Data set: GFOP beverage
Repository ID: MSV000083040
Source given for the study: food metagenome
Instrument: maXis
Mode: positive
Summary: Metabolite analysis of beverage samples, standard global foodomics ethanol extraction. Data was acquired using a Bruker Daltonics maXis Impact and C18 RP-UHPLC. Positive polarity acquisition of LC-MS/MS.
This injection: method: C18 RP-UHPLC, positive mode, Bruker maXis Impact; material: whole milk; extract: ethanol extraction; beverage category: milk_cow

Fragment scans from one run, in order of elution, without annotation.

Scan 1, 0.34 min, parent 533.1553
Short [up to 8%]: [363.0983 354.0938 261.0298 332.0861 381.0711 365.0999 273.0652]
Medium [8 to 33%]: [272.0639 200.0426 263.0583 281.0695 321.0475 182.0330 279.0368 344.0893]
Tall [over 33%]: [362.0963 353.0903 191.0379]

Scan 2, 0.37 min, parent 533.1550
Short [up to 8%]: [332.0865 261.0266 381.0716 251.0559 242.0518 127.0378]
Medium [8 to 33%]: [191.0374 200.0424 281.0692 263.0587 363.0999 344.0880 321.0477 182.0323 279.0353]
Tall [over 33%]: [362.0959 353.0901 272.0635]

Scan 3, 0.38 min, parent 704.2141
Short [up to 8%]: [325.1119 145.0473 353.0912 363.0992 272.0635 281.0699 367.1086 343.1214]
Medium [8 to 33%]: [362.0964 163.0583 366.1075]
Tall [over 33%]: [365.1045]

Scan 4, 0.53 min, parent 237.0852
Short [up to 8%]: [94.0658 150.0555 119.0641 110.0710 192.0600 97.0277 117.0550 91.0517 121.0462 128.0486 84.0826]
Medium [8 to 33%]: [174.0532 136.0741 132.0422 120.0423 148.0373]
Tall [over 33%]: [146.0580 118.0630]

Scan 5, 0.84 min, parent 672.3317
Short [up to 8%]: [297.1544 672.3359 244.0896 227.1206 315.1640 243.1061 184.0734 198.1255 471.2595 412.2196]
Medium [8 to 33%]: [226.1159 359.1730 261.1190 202.0822 341.1411]
Tall [over 33%]: [358.1707]

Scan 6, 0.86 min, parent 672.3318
Short [up to 8%]: [227.1171 243.1125 297.1548 115.0854 174.0871 86.0946 471.2482 315.1681 261.1094 298.1584 342.1520]
Medium [8 to 33%]: [226.1181 359.1728 198.1220 341.1449 202.0757]
Tall [over 33%]: [358.1723]

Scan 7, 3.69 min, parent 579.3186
Short [up to 8%]: [258.1062 293.1288 182.0982 429.2617 230.1131]
Medium [8 to 33%]: [292.1262 428.2589 169.1329 541.3435 197.1269 411.2350 137.0769 275.1043 175.1156 354.2089 421.1725]
Tall [over 33%]: [136.0733 181.0951]

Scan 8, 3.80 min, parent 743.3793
Medium [8 to 33%]: [218.1113 200.1009 201.0857 659.3297 70.0652 234.1290 428.2497 528.2660 444.7036 171.1131 493.2271 268.1640 483.7453]
Tall [over 33%]: [233.1263 658.3286 143.1164 658.8272 261.1227]

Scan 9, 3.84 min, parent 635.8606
Medium [8 to 33%]: [258.1062 292.1279 277.1542 405.2101 541.3447 411.2349 175.1174 169.1320 369.2349 101.0685 250.1616 197.1270 354.2140 230.1106 86.0957]
Tall [over 33%]: [136.0739 249.1575 428.2628]

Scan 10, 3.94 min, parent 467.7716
Short [up to 8%]: [86.0956 137.0768 240.0988 371.1922 271.1776 288.2045 91.0530 102.0554 401.2863 158.0895 277.1556 119.0505 147.0704 129.0619]
Medium [8 to 33%]: [249.1575 258.1084 175.1169]
Tall [over 33%]: [136.0738]

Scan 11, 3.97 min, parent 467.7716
Short [up to 8%]: [371.1876 86.0948 240.0917 137.0773 147.0779 197.1235 384.2562]
Medium [8 to 33%]: [175.1158 249.1564 258.1075 271.1751 243.1368 288.1990]
Tall [over 33%]: [136.0735]

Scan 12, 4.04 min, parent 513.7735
Short [up to 8%]: [338.2255 218.1332]
Medium [8 to 33%]: [337.2218 235.1429 155.0793 423.2352 183.1465 365.2176 366.2137 252.1320 245.1272 137.0776 70.0651 120.0789 110.0703]
Tall [over 33%]: [136.0740 156.0754 217.1322]

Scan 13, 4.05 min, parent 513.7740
Short [up to 8%]: [137.0771 240.1675 442.2406]
Medium [8 to 33%]: [337.2223 423.2347 366.2158 235.1429 365.2184 245.1250 183.1478 252.1334 110.0689 120.0791 127.0848]
Tall [over 33%]: [136.0738 156.0749 217.1310 155.0790]

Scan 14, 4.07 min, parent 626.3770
Short [up to 8%]: [129.0986 559.0208 478.9929 329.2205 230.1488 542.0057 540.0096 622.0242 560.0292 476.9884 330.2199 393.9688 475.9980 499.2682 414.9804]
Medium [8 to 33%]: [624.0319 541.0068]
Tall [over 33%]: [623.0323]

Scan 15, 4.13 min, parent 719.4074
Medium [8 to 33%]: [663.8704 183.1474 198.1225 211.1424 454.2288 515.3325 468.2468 86.0944 115.0838 654.3495 605.3291 644.3766]
Tall [over 33%]: [719.4054 226.1165 355.1599 662.8620 663.3669 175.1162]

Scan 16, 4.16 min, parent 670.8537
Medium [8 to 33%]: [564.7739 245.1263 565.2800 110.0688 483.2439 361.1836 120.0792 261.1207 365.2164 155.0799 483.7462 616.3163 502.2785]
Tall [over 33%]: [136.0736 185.1626 213.1577 217.1313 357.1516]

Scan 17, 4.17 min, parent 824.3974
Short [up to 8%]: [798.3384 685.8234 314.1352 395.2292 673.3409 332.1634 581.2543 296.1609]
Medium [8 to 33%]: [331.1583 429.2159 226.1150 323.1697 195.1118 526.2630 217.0808 278.1510 120.0805]
Tall [over 33%]: [428.2140]

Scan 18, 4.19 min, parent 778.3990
Medium [8 to 33%]: [383.2294 410.2345 778.3975 411.2274 188.1009 337.2219 769.3824 591.3132 245.1266 301.1852]
Tall [over 33%]: [721.3626 329.1800 311.1707 216.0963 428.2472 722.3647 357.1512 198.0862]

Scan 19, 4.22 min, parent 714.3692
Medium [8 to 33%]: [357.1491 564.7773 245.1272 217.1324 136.0756 502.2783 483.2443 252.1096 301.1939 110.0695 361.1826 174.1292 624.3047 261.1232 365.2190]
Tall [over 33%]: [201.1214 300.1903 173.1265]

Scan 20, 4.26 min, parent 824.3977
Short [up to 8%]: [234.1054 332.1663 367.2336 685.8281 822.3777 673.3357 798.3389 295.1745]
Medium [8 to 33%]: [429.2151 395.2262 226.1163 323.1684 195.1093 526.2687 278.1462 120.0794]
Tall [over 33%]: [428.2115 331.1625]

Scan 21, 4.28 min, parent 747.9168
Short [up to 8%]: [133.0622]
Medium [8 to 33%]: [663.8638 355.1606 454.2244 198.1206 115.0839 358.1689 654.3614 175.1156 143.1152 341.1450 217.1324 515.3342 136.0723 392.1935]
Tall [over 33%]: [662.8658 663.3691 226.1159]

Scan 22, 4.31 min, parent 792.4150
Medium [8 to 33%]: [366.2129 428.1749 521.2916 365.2177 765.4133 337.2211 156.0741 202.1185 783.4160 230.1111 101.0696 523.2454 323.1328 640.3327 667.3585]
Tall [over 33%]: [520.2876 764.4052 410.1656]

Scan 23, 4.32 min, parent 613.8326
Medium [8 to 33%]: [337.2224 136.0739 521.2896 365.2166 366.2149 217.1321 423.2347 155.0791 245.1272 235.1426 252.1319 202.1240 183.1478]
Tall [over 33%]: [201.1216 520.2875 173.1265 156.0750 300.1898]

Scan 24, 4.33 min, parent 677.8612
Medium [8 to 33%]: [198.0864 411.2214 428.2527 136.0750 383.2277 188.1016 423.2327 669.3523 252.1336]
Tall [over 33%]: [520.2866 156.0754 329.1792 337.2217 311.1690 216.0946 366.2126 521.2888 365.2157]

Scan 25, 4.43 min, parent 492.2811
Medium [8 to 33%]: [140.0692 212.1010 264.1385 70.0648 230.1113 202.1165 184.1064 185.0914 361.1927 395.2634 408.2233 426.2332 409.2091]
Tall [over 33%]: [263.1369 197.1267 360.1905 169.1318 296.1957]

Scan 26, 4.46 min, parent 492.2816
Medium [8 to 33%]: [140.0690 70.0651 212.1001 185.0894 264.1394 230.1119 202.1171 361.1910 184.1068 198.1290 408.2240 395.2642 309.1540]
Tall [over 33%]: [263.1367 197.1264 169.1317 296.1959 360.1893]

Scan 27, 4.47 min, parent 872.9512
Short [up to 8%]: [445.2013 639.3451 410.1670]
Medium [8 to 33%]: [337.2225 365.2159 212.0992 300.1162 657.3541 318.1478 220.0915 540.2775 558.2949 682.3654 772.4055 820.4219 609.3383]
Tall [over 33%]: [317.1443 681.3553]

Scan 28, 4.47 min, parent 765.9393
Short [up to 8%]: [86.0959]
Medium [8 to 33%]: [738.4693 120.0789 428.2608 765.9376 262.1611 136.0738 234.1665 249.1580 292.1277 541.3459 405.2113 375.2446 421.1711]
Tall [over 33%]: [261.1580 233.1628 737.4661 374.2422]

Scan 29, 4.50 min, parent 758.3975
Short [up to 8%]: [252.1326 581.3407]
Medium [8 to 33%]: [212.1004 337.2227 365.2167 329.1789 300.1160 681.3585 220.0903 318.1456 428.2497 609.3380 183.1481 216.0955 155.0800 311.1694 591.3130]
Tall [over 33%]: [317.1436]

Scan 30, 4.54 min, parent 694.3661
Medium [8 to 33%]: [212.1024 300.1187 681.3563 220.0910 318.1454 609.3388 252.1332 155.0786 183.1471 245.1268 217.1309 203.0633]
Tall [over 33%]: [317.1440 201.1217 300.1902 337.2217 173.1266 365.2169]

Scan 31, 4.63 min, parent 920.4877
Short [up to 8%]: [410.1671 183.1469]
Medium [8 to 33%]: [226.1178 428.2571 359.1729 300.1893 340.1614 341.1456 330.2014 201.1231 308.1996 261.1176 211.1428 769.3706 429.2581 243.1057]
Tall [over 33%]: [358.1707 427.2545]

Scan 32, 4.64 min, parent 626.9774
Short [up to 8%]: [197.1270 173.1302 201.1235 477.9900]
Medium [8 to 33%]: [623.0254 625.0389 542.0124]
Tall [over 33%]: [624.0334]

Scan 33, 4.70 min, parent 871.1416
Medium [8 to 33%]: [409.2094 185.0902 606.3614 140.0687 227.1005 794.7762 216.1319 396.2668 129.1002]
Tall [over 33%]: [296.1956 197.1267 583.3210 230.1108 395.2665 508.2776 169.1326 202.1169 624.3693]

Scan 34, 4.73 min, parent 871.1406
Medium [8 to 33%]: [606.3608 624.3713 525.3038 455.2633 607.3557 129.1017 227.1006 185.0906 297.1981]
Tall [over 33%]: [296.1950 197.1268 583.3247 395.2651 230.1116 169.1310 202.1173 409.2080 508.2769]

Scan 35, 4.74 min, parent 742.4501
Medium [8 to 33%]: [399.2021 442.3100 484.2911 231.1687 302.1487 597.3770 284.1377 626.3738 127.0851 371.2070]
Tall [over 33%]: [441.3065 211.1423 742.4507 183.1471 324.2270 625.3714 155.0796 512.2863]

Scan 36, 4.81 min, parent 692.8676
Medium [8 to 33%]: [217.1325 394.2088 245.1266 199.1041 460.7443 351.2028 268.1463 677.3769 129.0993 284.1673 204.1309]
Tall [over 33%]: [267.1473 295.1407 120.0787 326.1692 676.3669 227.1009 296.1456]

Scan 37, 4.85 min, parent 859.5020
Medium [8 to 33%]: [751.4363 583.3201 523.8148 424.7451 245.1260 763.0813 455.2626 211.1425 169.1305 638.3515 851.4644 129.1003 342.1786]
Tall [over 33%]: [762.0793 761.7471 762.4143 762.7477 244.1623]

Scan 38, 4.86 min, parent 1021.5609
Medium [8 to 33%]: [340.1590 315.1649 197.1257 395.2642 583.3240 762.7477 750.3820 202.0803 455.2613 244.1639]
Tall [over 33%]: [767.4032 762.0816 453.2445 296.1953 638.3496 768.4076 762.4144 761.7449]

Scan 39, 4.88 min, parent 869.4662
Medium [8 to 33%]: [606.3600 395.2643 409.2084 584.3242 508.2776 455.2646 533.2460 607.3571 197.1269 199.1062]
Tall [over 33%]: [624.3710 583.3236 532.2420 326.1689 227.1005 525.3021 296.1956 625.3741]

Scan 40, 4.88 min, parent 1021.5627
Medium [8 to 33%]: [315.1651 340.1603 197.1265 762.7520 244.1636 583.3209 395.2641 834.4701 202.0792 933.5407]
Tall [over 33%]: [767.4054 762.0812 453.2437 638.3519 296.1946 768.4066 761.7471 762.4135]

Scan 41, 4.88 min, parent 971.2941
Medium [8 to 33%]: [453.2473 602.8439 762.7491 749.9348 567.3307 638.3498 169.1318 583.3257 750.4362 395.2636 244.1629]
Tall [over 33%]: [566.3303 762.0806 296.1947 761.7468 762.4143 602.3380 197.1269]

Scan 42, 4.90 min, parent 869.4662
Medium [8 to 33%]: [409.2085 584.3265 197.1260 455.2639 230.1119 426.2325 327.1703 207.0775]
Tall [over 33%]: [624.3713 583.3231 326.1703 227.1004 532.2435 296.1953 525.3026 606.3609 625.3752 395.2642]

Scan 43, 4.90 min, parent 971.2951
Medium [8 to 33%]: [169.1298 583.3269 762.7499 567.3305 638.3505 244.1641 395.2656 749.9361 602.8417 750.4376]
Tall [over 33%]: [566.3306 762.0790 761.7482 296.1953 197.1263 602.3411 762.4158 453.2469]

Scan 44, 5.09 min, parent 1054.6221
Medium [8 to 33%]: [518.2972 199.1790 648.3444 390.2370 534.2550 258.1065 619.3440 939.0395 956.5451 407.2637 211.1428]
Tall [over 33%]: [1054.6217 647.3409 292.1277 227.1737 421.1692 136.0741 441.3072]

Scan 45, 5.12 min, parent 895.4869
Medium [8 to 33%]: [895.4893 469.2538 653.8580 143.1146 340.1588 198.1202 811.4437 525.2685 801.4266 801.9196 654.3580 624.3361]
Tall [over 33%]: [809.9344 810.4358 355.1594 226.1167 810.9362 454.2308]

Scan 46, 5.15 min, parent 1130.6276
Medium [8 to 33%]: [1115.5649 342.1781 455.2669 584.3276 1046.6239 457.2046 751.4389 534.2433 327.1733 908.4866 660.2997 306.1485]
Tall [over 33%]: [532.2433 326.1691 1114.5634 583.3257 227.1000 533.2434]

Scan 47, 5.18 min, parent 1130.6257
Medium [8 to 33%]: [227.1015 1115.5667 533.2431 457.2100 455.2644 584.3263 751.4351 1046.6262 342.1781 327.1690 908.4844 1116.5610 809.4189 298.1727]
Tall [over 33%]: [532.2424 326.1690 583.3228 1114.5602]

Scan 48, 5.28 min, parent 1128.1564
Medium [8 to 33%]: [441.3067 795.4117 665.3666 233.1628 292.1284 421.1711 537.3064 405.2125 375.2468 509.3126 1013.0727 258.1064 1094.6768 1103.6176]
Tall [over 33%]: [1128.1566 261.1582 374.2432 794.4095]

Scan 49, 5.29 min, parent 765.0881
Medium [8 to 33%]: [86.0954 749.9304 136.0736 750.4254 374.2408 231.1702 234.1684 262.1592 650.6743 402.6819 650.3354 688.3640 249.1573 725.7245]
Tall [over 33%]: [233.1632 261.1571 120.0789 765.0882]

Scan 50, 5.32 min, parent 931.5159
Tall [over 33%]: [649.3227 231.1683 143.1156 233.1265 649.8229 722.8553 136.0739 613.8033 779.3983 261.1218 779.8987 169.1314 723.3568 734.3745 292.1279 836.4417 171.1110 441.3060]

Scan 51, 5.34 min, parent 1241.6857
Tall [over 33%]: [1131.5775 649.3220 441.3060 1241.6847 1151.6952 734.3743 864.4517 1131.0758 730.9542 864.9525 807.9088 921.4983 1132.0789 920.9941 808.4097 731.4550 734.8764 1152.6984]

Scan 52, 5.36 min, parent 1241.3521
Tall [over 33%]: [441.3064 1151.6957 1131.5791 864.4497 734.3746 864.9534 807.9092 1131.0735 649.3203 730.9534 920.9935 1132.0802 808.4119 921.4957 734.8773 1152.7003 731.4554 649.8254]

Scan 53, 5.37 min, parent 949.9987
Medium [8 to 33%]: [245.1266 217.1345 261.0915 185.0916 714.3857 343.2376 226.1557 245.1882 358.1398 475.2196 326.1692 328.1620 215.1361 167.0801]
Tall [over 33%]: [342.2369 233.0930 211.1427 183.1460]

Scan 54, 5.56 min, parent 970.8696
Tall [over 33%]: [231.1682 339.2022 441.3065 219.0785 169.1322 656.3055 183.1470 344.1270 136.0733 916.4631 803.3744 211.1424 670.3927 86.0951 247.0751 731.4537 615.8733 410.2415]

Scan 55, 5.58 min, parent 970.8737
Tall [over 33%]: [231.1685 339.2020 211.1427 441.3058 183.1474 410.2400 344.1266 136.0740 169.1320 219.0775 197.1276 656.3112 86.0954 916.4592 292.1274 421.1730 557.3094 247.0741]

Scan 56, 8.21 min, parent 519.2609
Short [up to 8%]: [363.1716 251.0456 420.2443]
Medium [8 to 33%]: [307.1082]
Tall [over 33%]: [519.2613]

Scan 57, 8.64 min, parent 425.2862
Medium [8 to 33%]: [365.1041]
Tall [over 33%]: [425.2870]

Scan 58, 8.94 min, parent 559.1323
Short [up to 8%]: [356.0728 224.0651 226.0550 282.0454 287.0039 355.0655]
Medium [8 to 33%]: [357.0660 299.0583 225.0557 223.0601 300.0618 301.0546]
Tall [over 33%]: [559.1298]

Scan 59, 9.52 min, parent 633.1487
Short [up to 8%]: [300.0607 224.0645 359.0298 285.0076 373.0955 287.0107 282.0533 431.0767]
Medium [8 to 33%]: [357.0650 225.0581 356.0679 355.0691 358.0663 223.0586 299.0618 361.0244 301.0555]
Tall [over 33%]: [633.1502]

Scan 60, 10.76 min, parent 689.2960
Short [up to 8%]: [383.3119 299.2218 548.4796]
Medium [8 to 33%]: [522.3818 190.9014 547.4683]
Tall [over 33%]: [521.3807]

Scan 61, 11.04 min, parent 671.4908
Short [up to 8%]: [584.4398 535.4050 291.1945 319.2154 583.4320 355.2787]
Medium [8 to 33%]: [317.2057 443.2764]
Tall [over 33%]: [671.4863]

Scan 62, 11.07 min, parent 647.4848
Short [up to 8%]: [355.2845 365.1041 447.3111 109.1003 533.4076]
Medium [8 to 33%]: [645.4751 293.2074 321.2456]
Tall [over 33%]: [647.4858]

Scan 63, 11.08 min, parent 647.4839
Short [up to 8%]: [80.9463 355.2811 365.1053 383.3152]
Medium [8 to 33%]: [645.4714 321.2410 293.2101 531.4062 447.3114]
Tall [over 33%]: [647.4835]

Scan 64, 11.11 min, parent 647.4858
Short [up to 8%]: [322.2397 293.2074 560.4331 327.2527 365.1034 419.2729 537.4495 448.3159 645.4793 425.3339 183.1764 323.2534 356.2865 294.2126]
Medium [8 to 33%]: [559.4324 321.2397 447.3054]
Tall [over 33%]: [647.4846]

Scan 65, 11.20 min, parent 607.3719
Short [up to 8%]: [349.2345 411.3452 605.4181 377.2684 383.3103 605.4815 412.3454]
Medium [8 to 33%]: [550.4155 80.9464 82.9440]
Tall [over 33%]: [549.4097]

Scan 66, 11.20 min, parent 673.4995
Short [up to 8%]: [355.2865 586.4539 557.4134 550.4125]
Medium [8 to 33%]: [549.4116 671.4900 319.2244 473.3229]
Tall [over 33%]: [673.5026]

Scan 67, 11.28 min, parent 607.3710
Short [up to 8%]: [271.1856 299.2213 355.2809 551.4091 605.4164 293.1664 605.5295 324.2883]
Medium [8 to 33%]: [439.3788 82.9434 461.3582]
Tall [over 33%]: [549.4130 80.9469 550.4160]

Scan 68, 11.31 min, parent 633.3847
Short [up to 8%]: [82.9447 465.3970 293.1689 630.5641 409.3325 127.1125]
Medium [8 to 33%]: [549.4127 577.4342]
Tall [over 33%]: [575.4259 576.4311 80.9476]

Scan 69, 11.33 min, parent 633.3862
Short [up to 8%]: [549.4050 631.5674 577.4357 271.1901 293.1754 575.5076]
Medium [8 to 33%]: [80.9475 576.4324 82.9443 487.3763]
Tall [over 33%]: [575.4265]

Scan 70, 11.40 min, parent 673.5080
Short [up to 8%]: [383.3130 417.2564 355.2829]
Medium [8 to 33%]: [536.4337 291.1930 585.4443]
Tall [over 33%]: [673.5027 535.4336]

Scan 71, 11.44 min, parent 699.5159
Short [up to 8%]: [317.2054 291.1956 612.4673 158.9586]
Medium [8 to 33%]: [561.4501 563.4291 562.4480 319.2236]
Tall [over 33%]: [699.5173]

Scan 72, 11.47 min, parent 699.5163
Short [up to 8%]: [319.2260 318.2061 613.4711 612.4664 383.3120 561.4567 628.4588 444.2710 564.4288 587.4705]
Medium [8 to 33%]: [317.2058 611.4620 563.4286 443.2733]
Tall [over 33%]: [699.5177]

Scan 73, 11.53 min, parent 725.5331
Short [up to 8%]: [409.3288 563.4318 443.2774 587.4645 320.2268]
Medium [8 to 33%]: [317.2078 637.4698]
Tall [over 33%]: [725.5341]

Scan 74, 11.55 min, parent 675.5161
Short [up to 8%]: [559.4338 673.4948 448.3082 321.2418 383.3118 587.4611 537.4467 560.4373 355.2780 384.3176 294.2106 419.2774]
Medium [8 to 33%]: [293.2080 447.3074]
Tall [over 33%]: [675.5179]
